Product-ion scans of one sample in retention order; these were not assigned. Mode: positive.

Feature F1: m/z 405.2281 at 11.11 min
387.1637 [100],
388.2383 [38],
293.2680 [35],
323.1582 [31],
369.4030 [29],
307.3410 [19],
359.6501 [16],
349.2267 [16],
137.1396 [15],
319.9470 [14]

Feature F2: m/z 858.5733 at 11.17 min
773.2904 [100],
776.3534 [96],
777.3427 [80],
798.4288 [70],
801.4628 [60],
774.3498 [56],
841.5522 [34],
814.7770 [27],
639.9887 [27],
748.5664 [21]

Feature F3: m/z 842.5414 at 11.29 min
757.4036 [100],
786.5915 [62],
761.2791 [51],
624.4475 [45],
760.3606 [45],
784.6821 [41],
783.5204 [34],
782.5035 [28],
824.7828 [22],
825.5594 [19]

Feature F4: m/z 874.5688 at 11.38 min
789.3240 [100],
874.5688 [78],
792.5192 [62],
856.6260 [60],
793.3989 [43],
857.7632 [41],
815.2888 [41],
577.6221 [37],
814.4800 [36],
575.4821 [32]

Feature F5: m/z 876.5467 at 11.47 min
791.4030 [100],
577.5735 [61],
818.4955 [54],
603.6058 [43],
794.2573 [41],
816.3473 [35],
792.1636 [34],
859.8405 [34],
817.7154 [32],
790.7874 [26]

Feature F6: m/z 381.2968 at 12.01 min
381.2949 [100],
128.9535 [31],
340.8812 [17],
327.0969 [5],
95.0851 [4],
164.9214 [4],
198.2541 [3],
176.9737 [3]

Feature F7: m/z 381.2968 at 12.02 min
363.3140 [100],
297.0008 [26],
321.1649 [19],
345.2719 [16],
323.2075 [12],
364.2107 [12],
298.9727 [10],
205.1948 [10],
322.0997 [9],
349.3083 [9]

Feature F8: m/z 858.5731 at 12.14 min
777.4725 [100],
840.6384 [96],
799.1139 [85],
759.1724 [73],
776.4016 [70],
640.3369 [67],
802.5557 [54],
773.5024 [50],
814.6150 [48],
798.2253 [47]

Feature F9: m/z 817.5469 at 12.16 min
632.3724 [100],
576.3158 [94],
688.3289 [21],
631.5947 [13],
219.1555 [11],
575.6727 [8],
538.3654 [2],
732.4003 [1],
633.4377 [1],
800.7576 [1]

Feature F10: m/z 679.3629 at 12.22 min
662.4810 [100],
619.3488 [82],
661.4189 [79],
621.5360 [76],
594.1509 [63],
597.2061 [51],
620.8096 [26],
660.4369 [23],
643.1988 [20],
596.5193 [15]

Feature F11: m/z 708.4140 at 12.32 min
621.3109 [100],
509.1859 [34],
565.2476 [10],
623.4046 [8],
433.1529 [7],
335.1763 [7],
271.2046 [6],
453.1197 [6],
626.4207 [6],
279.1141 [5]

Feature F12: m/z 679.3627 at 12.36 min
621.2499 [100],
662.4814 [91],
661.5594 [87],
594.1229 [60],
594.8506 [52],
619.4271 [44],
592.8718 [39],
591.7712 [28],
596.3881 [27],
615.9088 [24]

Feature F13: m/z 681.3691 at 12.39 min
623.4191 [100],
596.2518 [74],
663.3447 [70],
599.3449 [68],
621.4648 [62],
672.9102 [41],
622.5798 [35],
597.1313 [34],
645.7307 [29],
637.8698 [29]

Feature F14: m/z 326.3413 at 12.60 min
308.2464 [100],
239.1514 [49],
309.1303 [31],
280.2223 [26],
267.2735 [23],
250.9639 [13],
268.1715 [12],
266.1912 [10],
133.0043 [8],
211.2363 [8]

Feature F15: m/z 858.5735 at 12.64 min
720.5763 [100],
776.5731 [40],
773.8115 [37],
799.6592 [35],
800.4874 [26],
777.4944 [18],
772.3416 [16],
798.7916 [14],
773.1592 [13],
814.8206 [11]

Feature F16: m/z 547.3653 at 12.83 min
529.4756 [100],
528.5461 [56],
530.4614 [40],
489.0967 [32],
465.0359 [19],
462.0255 [19],
463.0942 [18],
487.2590 [15],
503.0745 [14],
501.5717 [10]

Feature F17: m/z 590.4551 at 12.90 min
573.3846 [100],
572.4589 [56],
504.9993 [29],
509.2321 [25],
508.0386 [16],
530.2255 [15],
503.2466 [14],
433.3888 [13],
532.6802 [13],
533.3593 [12]

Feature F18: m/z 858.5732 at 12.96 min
773.2839 [100],
518.4822 [60],
798.4573 [50],
777.3866 [50],
800.5520 [46],
840.4534 [41],
813.8725 [37],
841.2457 [36],
776.3804 [31],
815.3611 [28]

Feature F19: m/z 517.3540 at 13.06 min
499.3487 [100],
481.2357 [18],
489.4905 [14],
457.1519 [12],
435.1362 [10],
461.2455 [9],
405.3149 [9],
432.0226 [8],
485.4795 [8],
467.3627 [7]

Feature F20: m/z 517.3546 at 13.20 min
499.4853 [100],
459.1542 [13],
434.9362 [12],
467.4910 [11],
481.4876 [11],
500.4358 [10],
457.1998 [9],
443.1106 [7],
431.8073 [7],
441.4764 [6]

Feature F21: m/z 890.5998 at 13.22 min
808.9166 [100],
805.3489 [97],
806.2953 [69],
830.5421 [61],
832.4980 [60],
872.7243 [56],
807.9993 [53],
873.5302 [29],
847.3791 [27],
846.2814 [27]

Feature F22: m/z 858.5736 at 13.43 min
773.3975 [100],
777.4738 [98],
799.4244 [60],
840.4938 [52],
518.3896 [47],
798.3521 [44],
184.0127 [35],
841.3705 [33],
801.5029 [33],
800.2411 [29]

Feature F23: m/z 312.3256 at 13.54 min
295.3282 [100],
294.1447 [80],
312.3233 [62],
227.0469 [35],
216.2220 [28],
252.0670 [24],
253.2372 [23],
212.1373 [22],
213.1841 [19],
276.2885 [19]

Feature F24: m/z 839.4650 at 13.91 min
286.8957 [100],
569.1716 [6],
720.6214 [6],
821.4742 [4],
780.4915 [4],
613.2976 [2],
407.1509 [2],
269.0200 [2],
779.4057 [2],
575.5059 [2]

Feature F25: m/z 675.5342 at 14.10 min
184.0064 [100],
184.9518 [41],
185.9714 [17],
657.5066 [14],
338.2507 [7],
615.2070 [4],
590.9105 [4],
590.1525 [3],
616.9743 [3],
592.9618 [3]

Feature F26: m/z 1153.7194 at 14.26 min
1093.6282 [100],
1135.8799 [98],
1068.4773 [96],
1071.4781 [79],
1072.1948 [78],
1035.6416 [76],
1109.3348 [76],
1050.5294 [62],
1069.3204 [54],
1067.6045 [53]

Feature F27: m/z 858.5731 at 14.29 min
713.6138 [100],
798.4974 [58],
777.1531 [49],
840.5391 [36],
773.4589 [32],
776.2974 [28],
800.8400 [24],
673.6930 [23],
774.2950 [20],
518.3887 [20]

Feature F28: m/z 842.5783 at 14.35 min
783.4771 [100],
757.4312 [99],
760.6383 [49],
824.7150 [46],
522.3680 [34],
782.6256 [28],
761.3181 [27],
701.7986 [26],
485.2901 [22],
806.6396 [19]

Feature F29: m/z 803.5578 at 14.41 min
219.1152 [100],
220.1068 [74],
786.4682 [37],
221.0871 [19],
785.6757 [11],
730.5005 [8],
203.0507 [6],
204.0617 [4],
729.6971 [4],
784.6157 [3]

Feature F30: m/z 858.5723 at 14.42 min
773.3442 [100],
776.2877 [56],
800.3940 [54],
640.1669 [45],
798.5013 [38],
673.5090 [31],
840.5826 [27],
799.4909 [25],
822.7343 [22],
771.2223 [21]

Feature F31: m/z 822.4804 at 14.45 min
766.4078 [100],
604.2549 [54],
548.2814 [7],
763.5945 [7],
386.1023 [5],
764.8409 [4],
740.3929 [4],
762.4404 [3],
736.9133 [3],
737.6806 [3]

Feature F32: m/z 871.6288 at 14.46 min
219.0602 [100],
786.6550 [82],
785.7825 [49],
789.1404 [46],
813.6322 [43],
787.3727 [40],
811.7357 [33],
811.0197 [24],
853.5046 [21],
728.4753 [21]

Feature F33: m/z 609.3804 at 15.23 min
591.4535 [100],
551.4681 [52],
592.5624 [48],
527.1508 [36],
419.2702 [34],
475.4194 [29],
524.1516 [25],
590.5970 [22],
549.0183 [21],
471.3477 [20]

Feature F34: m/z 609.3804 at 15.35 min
184.0731 [100],
185.0767 [15],
128.9537 [3],
125.0000 [2],
145.1089 [2],
606.4018 [2],
185.9885 [2],
109.8708 [2],
119.0052 [2],
169.9659 [2]

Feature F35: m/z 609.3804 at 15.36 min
591.5123 [100],
184.0923 [73],
592.3590 [22],
355.0848 [18],
551.3748 [15],
185.1989 [13],
590.6971 [11],
527.3422 [9],
524.4269 [9],
522.7114 [7]

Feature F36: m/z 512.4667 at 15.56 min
453.3351 [100],
454.3880 [17],
495.3554 [16],
351.3147 [9],
494.2153 [5],
426.8912 [4],
312.3452 [4],
428.0292 [3],
327.2173 [3],
369.2773 [2]

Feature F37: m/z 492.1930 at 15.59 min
237.0248 [100],
474.4177 [21],
311.0747 [11],
371.0258 [6],
475.1951 [6],
264.2070 [6],
236.2765 [5],
473.3712 [5],
385.0885 [3],
406.9369 [2]

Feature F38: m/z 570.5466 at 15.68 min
272.2576 [100],
225.1483 [41],
254.3199 [19],
328.3046 [14],
496.4879 [11],
135.0819 [9],
271.3130 [6],
149.0861 [5],
123.0765 [5],
137.1340 [5]

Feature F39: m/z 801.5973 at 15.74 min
636.4743 [100],
635.4783 [46],
607.4152 [31],
184.0400 [20],
652.4218 [19],
634.5181 [13],
523.3369 [11],
755.6761 [9],
742.5074 [8],
592.4091 [5]

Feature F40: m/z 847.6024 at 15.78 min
789.6286 [100],
829.8179 [95],
765.8270 [87],
788.6130 [77],
787.4003 [43],
609.7427 [41],
817.5862 [38],
610.5886 [38],
829.1420 [37],
763.5722 [35]

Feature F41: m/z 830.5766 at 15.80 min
743.4305 [100],
748.4879 [89],
645.5244 [85],
685.5123 [56],
771.1026 [55],
184.0473 [49],
784.5158 [48],
684.5316 [46],
745.6064 [40],
812.7459 [32]

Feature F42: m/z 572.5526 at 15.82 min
273.3049 [100],
272.2872 [94],
225.1893 [55],
226.2341 [41],
516.3251 [24],
254.2939 [21],
255.2917 [21],
515.6933 [18],
555.5800 [15],
274.2810 [15]

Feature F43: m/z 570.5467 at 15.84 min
272.2817 [100],
225.1523 [36],
514.2215 [34],
254.2784 [19],
328.2917 [14],
135.1086 [8],
496.5365 [8],
123.1331 [5],
149.1451 [4],
273.3420 [4]

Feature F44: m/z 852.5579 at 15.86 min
282.9741 [100],
592.5306 [41],
570.5374 [36],
610.4865 [9],
264.9795 [3],
793.5868 [2],
283.8321 [2],
203.0731 [1],
792.5629 [1],
767.2309 [1]

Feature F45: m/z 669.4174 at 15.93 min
611.3926 [100],
308.2044 [43],
651.4904 [40],
609.2485 [26],
595.2405 [16],
575.6640 [14],
312.2708 [14],
584.5512 [14],
630.0552 [13],
533.2784 [12]

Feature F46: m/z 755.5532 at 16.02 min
184.0731 [100],
638.4509 [30],
514.4584 [26],
185.0768 [13],
570.5461 [12],
697.5256 [7],
124.9997 [3],
146.9818 [3]

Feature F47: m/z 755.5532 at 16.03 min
570.5627 [100],
697.5608 [43],
184.0232 [12],
185.0169 [2],
696.5781 [1]

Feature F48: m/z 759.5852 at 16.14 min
184.0959 [100],
570.5868 [87],
699.7610 [45],
742.3834 [42],
637.8613 [38],
701.5362 [33],
594.4442 [26],
741.4555 [24],
572.5745 [23],
698.6553 [21]

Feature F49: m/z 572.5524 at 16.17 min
273.2806 [100],
272.2775 [84],
225.1914 [46],
226.1848 [34],
254.2788 [19],
255.2655 [19],
497.5119 [19],
329.3137 [16],
274.2338 [12],
135.0702 [11]

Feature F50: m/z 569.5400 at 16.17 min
225.2207 [100],
95.0855 [86],
272.2963 [74],
135.1160 [69],
121.1015 [51],
111.1178 [48],
384.2327 [47],
187.8977 [46],
341.8103 [43],
465.8162 [42]

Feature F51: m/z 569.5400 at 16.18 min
272.3069 [100],
225.2223 [45],
254.3109 [22],
496.5482 [12],
135.1327 [9],
149.1335 [6],
123.0969 [5],
137.0796 [5],
121.0757 [4],
273.0318 [4]

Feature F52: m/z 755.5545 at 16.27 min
184.0732 [100],
570.5467 [28],
185.0769 [12],
572.5015 [9],
638.4515 [8],
514.4593 [5],
696.4944 [4],
124.9996 [3],
272.2961 [2],
225.2213 [2]

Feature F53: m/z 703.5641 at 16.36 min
184.0593 [100],
185.0296 [30],
685.5760 [12],
186.0255 [10],
684.5983 [5]

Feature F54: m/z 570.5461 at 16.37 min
570.5522 [100],
272.3027 [83],
225.1683 [38],
254.3015 [21],
328.3930 [13],
553.5062 [11],
123.0847 [8],
137.1700 [8],
149.0916 [7],
135.0178 [7]

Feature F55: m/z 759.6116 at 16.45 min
184.0734 [100],
576.4980 [23],
185.0768 [11],
124.9994 [5],
631.5795 [4],
165.8591 [4],
454.1231 [4],
389.3992 [4],
540.4404 [4],
678.3842 [3]

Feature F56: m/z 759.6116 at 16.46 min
700.4944 [100],
183.9616 [75],
576.4744 [53],
574.6855 [16],
715.8186 [15],
741.3715 [15],
701.6112 [14],
723.6143 [14],
724.6083 [10],
577.5269 [9]

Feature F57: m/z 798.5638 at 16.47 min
183.9975 [100],
613.5073 [30],
503.2568 [26],
740.4283 [24],
680.3983 [21],
444.1956 [19],
650.4957 [11],
739.4561 [8],
781.5347 [6],
738.4672 [5]

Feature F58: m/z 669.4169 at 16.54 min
611.2949 [100],
545.5541 [13],
609.4745 [7],
651.4256 [7],
544.5368 [6],
610.3987 [4],
541.5692 [4],
593.5861 [4],
413.1570 [4],
652.6136 [3]

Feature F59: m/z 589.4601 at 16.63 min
531.3335 [100],
571.5499 [17],
572.4148 [6],
501.4716 [5],
529.4172 [5],
570.5632 [5],
135.0297 [5],
507.2094 [4],
548.6082 [3],
295.2147 [3]

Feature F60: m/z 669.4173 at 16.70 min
611.2510 [100],
545.5227 [32],
651.4105 [20],
587.0068 [15],
564.1351 [12],
612.2670 [11],
538.5911 [9],
503.5597 [9],
565.1283 [9],
423.0282 [9]

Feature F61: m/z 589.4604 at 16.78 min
531.3634 [100],
571.3707 [44],
572.5355 [7],
473.2363 [7],
512.0373 [6],
529.2749 [6],
553.6392 [6],
507.2182 [6],
530.3474 [5],
449.0700 [5]

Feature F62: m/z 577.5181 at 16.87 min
577.5251 [100],
265.1979 [80],
239.1659 [37],
247.2027 [15],
503.4892 [12],
135.0700 [10],
321.2517 [10],
237.1660 [8],
149.0492 [6],
151.0992 [6]

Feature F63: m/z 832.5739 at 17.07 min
184.0367 [100],
185.0095 [25],
750.7094 [16],
186.1340 [9],
470.2802 [5],
773.6524 [3],
528.4208 [2],
546.4581 [2],
749.6216 [2],
607.5408 [2]

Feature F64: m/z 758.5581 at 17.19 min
184.0241 [100],
185.0190 [29],
186.0105 [10],
495.3395 [1]

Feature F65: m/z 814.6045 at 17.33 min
631.4681 [100],
184.0732 [51],
146.9818 [42],
609.4858 [18],
755.4611 [16],
129.1232 [5],
446.3123 [4],
758.9720 [4],
163.8872 [4],
254.0929 [4]

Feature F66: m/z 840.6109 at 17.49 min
184.0732 [100],
657.4891 [20],
619.4704 [16],
146.9819 [14],
622.2791 [7],
758.3450 [6],
490.1411 [5],
652.0765 [5]

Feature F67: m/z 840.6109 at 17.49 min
782.5810 [100],
781.5001 [85],
802.4898 [68],
655.6092 [45],
796.6566 [41],
627.5081 [35],
780.8800 [29],
803.5911 [20],
184.1091 [17],
657.5615 [16]

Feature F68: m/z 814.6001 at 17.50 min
629.5504 [100],
628.6382 [20],
627.5357 [13],
756.5773 [12],
755.6671 [1],
771.3204 [1],
342.3414 [1]

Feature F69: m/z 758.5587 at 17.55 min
184.0571 [100],
185.0869 [27],
186.1085 [9],
699.6459 [2]

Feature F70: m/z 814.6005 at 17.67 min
629.5515 [100],
756.5320 [26],
628.6411 [21],
673.5084 [16],
627.5707 [14],
755.6175 [1],
502.3706 [1],
544.3521 [1],
341.3519 [1],
754.4524 [1]

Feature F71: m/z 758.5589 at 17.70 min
184.0829 [100],
185.0630 [26],
186.0766 [10]

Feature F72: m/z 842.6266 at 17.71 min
804.6261 [100],
784.6396 [80],
805.6638 [33],
518.3920 [20],
783.6322 [17],
657.7113 [7],
806.6461 [7],
771.5960 [6],
437.2130 [4],
464.4042 [4]

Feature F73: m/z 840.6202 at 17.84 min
782.5006 [100],
655.6503 [54],
781.5630 [18],
780.5960 [13],
654.9005 [11],
653.5810 [8],
823.6932 [7],
657.5444 [5],
797.2873 [5],
629.7418 [3]

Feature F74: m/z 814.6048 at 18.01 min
756.5354 [100],
629.5076 [63],
673.4719 [14],
628.5330 [11],
627.5344 [9],
184.0705 [2],
770.7962 [1],
771.5408 [1],
796.7089 [1]

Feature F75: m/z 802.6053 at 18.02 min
184.0732 [100],
720.4552 [62],
619.4642 [46],
619.5329 [30],
146.9819 [26],
444.2202 [15],
445.2224 [13],
185.0787 [9],
597.5020 [8],
683.4569 [7]

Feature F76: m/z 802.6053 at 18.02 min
744.6060 [100],
743.5948 [29],
720.5035 [11],
742.5752 [8],
619.3986 [5],
184.1174 [1],
444.2668 [1],
784.7327 [1],
759.5464 [1]

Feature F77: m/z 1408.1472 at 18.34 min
704.5575 [100],
703.5818 [86],
887.6208 [82],
886.6057 [55],
705.5393 [19],
888.6094 [18],
718.5781 [4],
717.6066 [4],
686.5524 [3],
685.5361 [2]

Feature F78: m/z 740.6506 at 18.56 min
184.0489 [100],
185.0324 [27],
722.7361 [15],
186.0461 [10],
710.4976 [4],
711.2009 [3],
721.7936 [2],
555.6670 [1]

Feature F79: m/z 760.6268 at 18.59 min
577.5626 [100],
701.5547 [48],
146.9817 [10],
184.0732 [5],
760.6279 [4],
537.5698 [3],
555.5812 [2],
576.5558 [2]

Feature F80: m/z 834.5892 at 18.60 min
184.0454 [100],
185.0264 [30],
649.5851 [11],
186.1187 [10],
752.6041 [5],
747.6218 [4],
627.7128 [3],
208.1125 [3],
551.4107 [2],
775.7153 [1]

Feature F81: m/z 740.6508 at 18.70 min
184.0219 [100],
185.0222 [24],
722.6442 [16],
185.9987 [10],
599.4704 [5],
721.7224 [1],
710.7053 [1]

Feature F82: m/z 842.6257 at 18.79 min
784.6055 [100],
804.5309 [15],
783.6423 [12],
657.6083 [5],
805.5721 [4],
607.9512 [1]

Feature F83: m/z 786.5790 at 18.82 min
184.0732 [100],
185.0769 [41],
186.0777 [40],
187.0813 [8],
124.9997 [4],
188.0818 [1],
127.0043 [1]

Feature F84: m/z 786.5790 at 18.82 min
184.0430 [100],
186.0626 [46],
185.0578 [46],
187.1024 [11],
743.4952 [8],
645.6239 [4],
188.1501 [2],
497.5028 [2],
529.5698 [2],
528.3480 [1]

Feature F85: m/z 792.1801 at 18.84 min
184.0054 [100],
650.5266 [28],
733.5705 [12],
651.6157 [6],
732.8063 [3],
184.8780 [3],
628.5063 [2],
508.3782 [1],
577.3472 [1],
649.5787 [1]

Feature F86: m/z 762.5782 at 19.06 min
184.0732 [100],
185.0768 [46],
186.0777 [46],
187.0811 [12],
124.9996 [3],
188.0818 [1],
127.0042 [1]

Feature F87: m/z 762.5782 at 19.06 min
184.0088 [100],
186.0063 [60],
185.0131 [58],
186.9655 [13],
188.0647 [4],
499.4449 [1],
498.4286 [1]

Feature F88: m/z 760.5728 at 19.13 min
184.0052 [100],
185.0166 [29],
186.0228 [10]

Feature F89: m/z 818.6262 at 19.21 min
760.6511 [100],
184.0381 [77],
759.5544 [24],
780.6877 [19],
633.6950 [4],
635.6209 [4],
786.8208 [4],
781.6443 [2],
677.6884 [2],
801.7823 [2]

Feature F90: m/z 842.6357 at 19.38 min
783.5317 [100],
784.5790 [96],
657.6017 [13],
659.5986 [11],
660.5467 [2],
184.0896 [2],
700.5193 [2],
810.6430 [2],
655.7220 [1],
782.6531 [1]

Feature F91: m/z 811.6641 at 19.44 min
754.6472 [100],
627.5185 [14],
753.7333 [13],
184.1119 [3],
605.5631 [2],
208.0855 [1],
725.5453 [1]

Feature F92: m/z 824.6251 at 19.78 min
766.6484 [100],
765.5436 [28],
544.3516 [20],
792.6754 [6],
184.0784 [4],
570.4894 [3],
767.8613 [3],
807.7519 [2],
185.9223 [2],
198.0893 [1]

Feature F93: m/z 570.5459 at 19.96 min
272.3123 [100],
225.1856 [49],
254.3134 [19],
328.3454 [14],
496.6562 [14],
135.0674 [7],
149.1900 [7],
271.3130 [6],
121.0442 [6],
158.2052 [6]

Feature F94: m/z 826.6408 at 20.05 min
768.6202 [100],
767.6584 [22],
641.7825 [16],
603.5872 [14],
808.7888 [12],
766.8526 [11],
674.5839 [8],
184.0214 [7],
662.6770 [7],
514.1871 [6]

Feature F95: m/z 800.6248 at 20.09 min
742.5670 [100],
520.3398 [19],
184.0803 [16],
741.7008 [9],
771.0251 [5],
768.6031 [4],
185.0267 [4],
743.1785 [3],
416.4077 [2],
186.0542 [2]

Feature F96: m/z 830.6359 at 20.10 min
771.5519 [100],
772.6814 [41],
504.4080 [17],
647.3821 [14],
184.1197 [4],
526.4065 [3],
790.6484 [3],
550.4261 [3],
770.5806 [3],
794.7549 [3]

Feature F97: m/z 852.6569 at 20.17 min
794.6267 [100],
793.6193 [14],
834.6340 [8],
802.6337 [7],
669.5087 [6],
820.6101 [5],
818.9761 [5],
748.2895 [5],
711.6808 [5],
335.7653 [5]

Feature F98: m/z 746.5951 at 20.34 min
184.0369 [100],
703.4868 [46],
185.0268 [28],
605.5439 [8],
186.0661 [8],
623.5469 [4],
386.2496 [3],
481.2236 [2],
463.2353 [1]

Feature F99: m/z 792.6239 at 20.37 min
734.6152 [100],
184.0759 [18],
733.5926 [16],
607.6549 [5],
651.6484 [5],
732.7167 [3],
526.4111 [2],
735.3932 [1]

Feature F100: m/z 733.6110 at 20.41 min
184.0149 [100],
185.0688 [29],
715.6799 [13],
186.0890 [12]

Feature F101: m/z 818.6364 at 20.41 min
760.5675 [100],
759.6539 [17],
183.9756 [13],
677.5461 [5],
758.9197 [4],
526.5516 [1],
552.4924 [1]

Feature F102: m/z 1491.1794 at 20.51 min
943.6405 [100],
760.5922 [71],
731.6191 [51],
774.6058 [8],
745.6384 [4],
863.7568 [2],
884.6929 [2],
1432.2318 [2],
713.5800 [2],
730.6755 [1]

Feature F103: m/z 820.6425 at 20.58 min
184.0455 [100],
761.5807 [63],
762.6182 [26],
637.5485 [11],
782.6328 [10],
783.7809 [2],
514.4006 [1]

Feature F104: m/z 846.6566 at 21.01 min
788.5832 [100],
808.6046 [24],
183.9994 [22],
787.6036 [16],
809.6487 [5],
661.7408 [2],
663.5701 [1],
828.8344 [1]

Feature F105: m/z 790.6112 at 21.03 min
184.0733 [100],
185.0769 [42],
186.0777 [41],
187.0812 [10],
124.9997 [4],
649.5180 [3],
188.0826 [1],
164.0083 [1],
127.0039 [1]

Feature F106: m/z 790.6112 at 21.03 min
184.0411 [100],
185.0543 [48],
186.0547 [42],
649.5349 [26],
747.4877 [26],
187.0439 [7],
605.6116 [3],
731.6704 [2],
188.1527 [1],
526.4626 [1]

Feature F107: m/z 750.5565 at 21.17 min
551.3285 [100],
495.2661 [67],
607.3915 [58],
184.0732 [18],
663.4539 [11],
146.9818 [8],
439.2029 [4],
185.0771 [4],
387.2882 [3],
626.5195 [3]

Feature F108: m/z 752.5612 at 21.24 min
611.5789 [100],
390.2880 [58],
364.2882 [53],
665.5079 [45],
389.3264 [26],
363.3159 [19],
664.5472 [15],
734.6575 [12],
609.4426 [3],
608.4868 [2]

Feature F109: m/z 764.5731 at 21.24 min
102.1275 [100],
387.2894 [73],
378.2765 [13],
184.0731 [9],
280.3001 [7],
361.2737 [7],
133.1010 [4],
131.0853 [4],
93.0696 [4],
95.0854 [4]

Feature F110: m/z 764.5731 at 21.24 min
378.2606 [100],
387.2875 [47],
404.2742 [24],
746.5734 [16],
361.2589 [6],
623.5891 [4],
184.0777 [2],
280.3377 [2],
510.3366 [1],
479.3060 [1]

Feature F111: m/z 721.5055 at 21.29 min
184.0732 [100],
185.0768 [34],
186.0780 [14],
591.4868 [6],
219.0709 [5],
555.1323 [5],
307.7345 [4],
107.8590 [4],
340.8787 [4],
150.8621 [4]

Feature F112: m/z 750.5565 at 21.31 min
184.0732 [100],
551.3283 [67],
607.3919 [49],
495.2661 [41],
185.0769 [21],
663.4512 [10],
146.9819 [9],
186.0775 [6],
604.5399 [4],
387.2903 [3]

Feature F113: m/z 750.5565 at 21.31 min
663.4021 [100],
607.3691 [11],
626.4845 [11],
184.0126 [6],
390.2243 [6],
707.5527 [3],
364.2245 [3],
609.4999 [1],
185.0678 [1],
361.2549 [1]

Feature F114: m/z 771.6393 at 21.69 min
630.5512 [100],
184.0289 [91],
711.5171 [13],
753.5860 [12],
629.6386 [10],
712.4661 [6],
710.6459 [3],
185.0596 [3],
364.2776 [1]

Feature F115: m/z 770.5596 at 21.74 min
629.5413 [100],
184.0342 [20],
710.5306 [17],
711.5163 [5],
709.5490 [1],
502.3115 [1],
364.2996 [1]

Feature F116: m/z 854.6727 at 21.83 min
796.6564 [100],
795.7805 [17],
794.5316 [11],
769.7341 [11],
520.4257 [9],
494.4905 [8],
836.7948 [7],
818.5936 [7],
772.6887 [6],
492.4260 [4]

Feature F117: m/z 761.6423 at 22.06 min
184.0255 [100],
185.0233 [31],
743.6077 [21],
186.0440 [12]

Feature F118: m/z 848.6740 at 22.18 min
184.0443 [100],
790.6323 [69],
789.5897 [38],
810.6877 [10],
788.6001 [6],
665.6063 [4],
415.3309 [4],
811.6852 [2],
397.3872 [2],
557.3738 [2]

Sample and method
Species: Homo sapiens
Instrument: LTQ Velos ETD
Method: LC-MS/MS lipidomics positive mode
Clinical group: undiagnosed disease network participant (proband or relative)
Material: blood plasma
Project: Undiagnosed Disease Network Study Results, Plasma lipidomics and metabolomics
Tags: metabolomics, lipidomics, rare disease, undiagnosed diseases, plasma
